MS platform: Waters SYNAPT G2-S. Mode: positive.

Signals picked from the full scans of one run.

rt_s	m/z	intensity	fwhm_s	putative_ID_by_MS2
167	167.073	2.5e4	17
167	297.144	1.4e4	37
167	344.243	7.7e3	29
167	387.126	7.1e3	17
167	307.115	5.9e3	32
170	374.084	7.5e4	20
170	130.066	5.7e4	22
170	237.074	2.2e4	22
170	330.227	1.7e4	25
170	137.060	9.0e3	17
170	373.147	4.9e3	53
170	489.192	4.2e3	29
170	235.169	4.0e3	20
175	114.067	1.5e4	17
175	239.126	3.9e3	17
179	371.075	6.1e4	22
179	344.207	5.3e4	17
179	397.110	2.2e4	17
179	221.079	1.4e4	17
179	265.105	1.2e4	24
179	293.136	4.1e3	86
183	359.132	3.3e4	20
183	279.131	2.8e4	15
183	399.126	2.8e4	15
183	223.094	1.2e4	20
183	227.126	1.0e4	25
183	377.196	8.6e3	12
183	251.126	5.1e3	66
183	230.078	4.6e3	29
183	255.121	3.6e3	25
187	271.079	3.3e5	12
187	239.089	1.9e4	20
187	316.212	1.1e4	17
187	357.115	9.0e3	17
187	357.152	7.0e3	17
187	329.215	6.8e3	49
187	209.080	4.0e3	24
190	399.165	5.7e3	15
190	421.147	3.7e3	20
190	469.168	3.5e3	25
195	191.071	4.2e4	20
195	425.142	1.4e4	29
195	209.116	7.1e3	37
195	345.152	6.0e3	20
195	407.131	4.3e3	37
199	291.131	6.1e4	17
199	387.162	8.3e3	33
199	252.124	6.6e3	25
199	123.081	6.5e3	17
199	463.157	3.8e3	37
199	313.113	3.6e3	12
204	272.186	5.3e4	25
204	385.146	1.0e4	49
204	483.146	1.0e4	25
207	284.186	5.9e4	17
207	165.091	5.7e3	17
207	473.198	4.9e3	13
212	221.079	1.1e4	12
212	181.086	8.3e3	20
212	135.045	7.4e3	20
212	175.149	6.2e3	15
212	135.081	5.3e3	15
212	287.146	5.0e3	32
212	307.152	4.8e3	15
212	409.182	4.6e3	33
212	153.091	4.4e3	24
212	203.070	4.0e3	20
212	253.105	3.9e3	25
215	293.147	3.3e4	12
215	330.137	2.0e4	20
215	346.222	1.6e4	28
215	129.067	5.8e3	17
215	130.050	5.8e3	17
215	295.188	3.5e3	20
219	425.142	3.0e4	15
219	188.071	3.0e4	25
219	225.110	1.4e4	15
219	191.107	8.2e3	15
219	332.243	7.5e3	20
219	295.116	6.9e3	15
219	354.227	6.6e3	37
219	371.074	4.1e3	15
219	163.112	3.8e3	15
224	342.227	1.2e4	24
224	115.055	1.1e4	17
227	483.147	3.7e4	25
227	267.122	2.2e4	17
227	344.243	1.4e4	17
227	368.206	8.0e3	25
227	130.066	6.3e3	12	C9H8N+
227	307.115	5.8e3	17
227	272.186	4.8e3	13
227	231.101	3.6e3	17
232	274.201	1.4e4	20
232	372.238	9.5e3	17
232	207.101	6.5e3	17
232	302.196	5.7e3	21
232	473.198	4.7e3	57
235	131.050	7.7e4	17	C9H7O+
235	383.131	6.1e4	17
235	103.055	4.7e4	17
235	425.143	1.4e4	20
235	449.141	7.9e3	25
235	407.132	6.7e3	20
235	118.066	5.9e3	17
235	225.110	5.8e3	17
235	443.155	4.9e3	32
235	263.089	4.7e3	25
235	343.139	4.2e3	20
235	271.152	4.2e3	52
235	481.131	4.0e3	24
235	233.117	3.7e3	17
235	497.127	3.5e3	13
240	114.067	1.1e4	15
240	185.115	9.8e3	20
240	284.186	5.1e3	20
240	263.127	3.6e3	20
244	273.076	1.6e4	15	C15H13O5+
244	269.136	4.9e3	28
244	344.243	4.6e3	20
247	421.146	4.8e3	12
252	265.105	1.8e4	17
252	358.222	6.7e3	21
252	326.196	6.0e3	24
255	509.162	3.3e4	20
255	197.081	2.5e4	20
255	233.076	9.0e3	13
255	451.194	6.8e3	17
255	333.131	6.0e3	28
255	435.125	3.6e3	17
255	163.076	3.5e3	17
260	493.170	4.0e3	21
264	130.066	2.9e4	15
264	479.188	4.6e3	20
264	409.146	3.7e3	44
268	293.147	7.7e5	17
268	271.165	2.9e5	12
268	328.212	5.9e4	15
268	130.050	5.9e4	15
268	254.139	3.6e4	17
268	147.077	3.0e4	15
268	129.067	2.8e4	17
268	125.097	2.1e4	15
268	267.120	9.1e3	15
268	253.155	9.0e3	32
268	101.072	8.5e3	20
268	315.128	6.7e3	20
268	385.146	5.3e3	20
268	297.167	4.6e3	15
268	209.116	3.7e3	15
272	369.152	1.2e6	12	C16H26NaO8+
272	311.149	1.1e5	15	C16H23O6+
272	429.172	1.0e5	12
272	385.124	3.6e4	15
272	265.143	3.1e4	12
272	135.117	2.9e4	12
272	107.086	2.0e4	12
272	193.120	1.9e4	12
272	193.062	1.7e4	15
272	153.128	1.6e4	12
272	247.133	1.5e4	12
272	286.201	1.5e4	20
272	275.127	1.4e4	17
272	391.133	1.3e4	15
272	283.154	1.3e4	15
272	149.133	7.6e3	20
272	445.145	7.2e3	20
272	231.138	6.7e3	12
272	118.066	5.1e3	17
272	177.128	5.1e3	17
272	203.070	4.7e3	20
272	105.070	4.4e3	17
272	249.148	4.3e3	12
272	195.138	4.2e3	20
272	219.138	4.2e3	12
272	123.081	3.6e3	12
272	159.117	3.6e3	17
276	269.136	1.2e4	20
276	371.168	1.2e4	24
276	221.077	1.1e4	25
276	253.142	6.2e3	33
280	223.073	6.0e3	17
280	450.176	5.0e3	16
280	235.132	3.6e3	24
284	293.138	8.5e3	21
284	285.185	4.0e3	13
289	369.152	1.6e5	12
289	311.148	1.2e4	12
289	193.062	1.1e4	12
289	265.143	3.6e3	16
292	328.212	1.3e4	13
292	271.166	6.3e3	25
297	121.065	9.0e3	15
300	165.091	4.4e3	16
300	373.147	4.3e3	25
300	537.229	4.1e3	15
304	330.227	2.9e4	12
304	369.151	2.4e4	15
304	449.177	5.2e3	20
308	267.120	4.3e4	16
